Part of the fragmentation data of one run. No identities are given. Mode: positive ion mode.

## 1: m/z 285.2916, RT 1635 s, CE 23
[285.2978,999]
[284.2946,15]

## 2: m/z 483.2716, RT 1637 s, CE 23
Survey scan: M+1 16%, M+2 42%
[228.9634,999]
[467.3593,713]
[172.8024,509]
[428.2873,481]
[176.8560,431]
[118.1483,411]
[256.2070,390]
[175.8881,381]

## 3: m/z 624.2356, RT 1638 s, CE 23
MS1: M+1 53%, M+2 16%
[202.0894,999]
[395.0544,515]
[91.0622,508]
[98.0460,484]
[571.6538,465]
[398.9160,445]
[388.1017,445]

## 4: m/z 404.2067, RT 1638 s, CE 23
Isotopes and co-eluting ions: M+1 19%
[88.9783,999]
[359.0719,847]
[51.9363,817]
[158.8117,814]
[261.7822,802]
[179.8936,772]
[239.2021,749]

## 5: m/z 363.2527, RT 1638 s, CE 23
[228.9720,999]
[228.9593,558]
[88.9783,524]
[64.0612,508]
[177.8676,507]
[72.0812,501]
[114.0025,458]
[72.9203,440]
[69.8976,424]

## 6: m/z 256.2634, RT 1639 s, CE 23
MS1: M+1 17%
[256.2631,999]

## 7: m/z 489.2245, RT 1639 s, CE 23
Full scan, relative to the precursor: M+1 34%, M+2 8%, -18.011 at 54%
[489.2251,999]
[433.2525,62]
[377.1884,42]
[418.9935,21]
[400.9839,20]
[361.1958,16]
[199.9467,16]
[183.9032,14]
[255.1048,14]
[386.0844,14]
[60.0457,14]

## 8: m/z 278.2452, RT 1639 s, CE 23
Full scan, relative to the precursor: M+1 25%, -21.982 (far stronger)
[278.2457,999]
[202.0895,228]
[228.9706,205]
[198.1376,134]
[244.2904,124]
[228.9578,121]
[236.7883,121]
[98.1192,120]

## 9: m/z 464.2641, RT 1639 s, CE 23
[202.0781,999]
[74.0509,167]
[237.9364,164]
[261.7367,158]
[51.9646,152]
[450.7409,143]

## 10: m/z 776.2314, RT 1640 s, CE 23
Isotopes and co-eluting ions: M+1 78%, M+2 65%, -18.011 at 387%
[184.0736,999]
[355.0706,998]
[591.5365,846]
[228.9724,458]
[371.1018,411]
[350.2372,306]
[477.7281,304]
[639.7690,284]
[514.7172,281]
[145.1053,281]
[767.1407,279]
[296.0506,275]
[104.1218,258]
[641.0438,255]

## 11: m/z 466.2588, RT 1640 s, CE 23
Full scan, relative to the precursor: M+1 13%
[202.0782,999]
[348.3000,206]
[376.2427,178]
[210.0039,160]
[443.1146,147]
[281.3241,146]

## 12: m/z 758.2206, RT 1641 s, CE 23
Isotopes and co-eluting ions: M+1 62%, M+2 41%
[299.0620,999]
[429.0890,796]
[503.1082,672]
[355.0707,407]
[281.0510,391]
[415.0371,390]
[202.0776,348]
[359.0288,304]
[239.0955,189]
[184.0739,175]
[221.0852,163]
[149.0451,141]
[341.0190,135]
[228.9682,102]

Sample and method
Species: Homo sapiens
Acquired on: Thermo Orbitrap Exploris 240
Treatment: mock infection
Time: 48 hours post infection
Strain: HFF-hTERT fibroblasts
Material: cultured fibroblast cells
Sample: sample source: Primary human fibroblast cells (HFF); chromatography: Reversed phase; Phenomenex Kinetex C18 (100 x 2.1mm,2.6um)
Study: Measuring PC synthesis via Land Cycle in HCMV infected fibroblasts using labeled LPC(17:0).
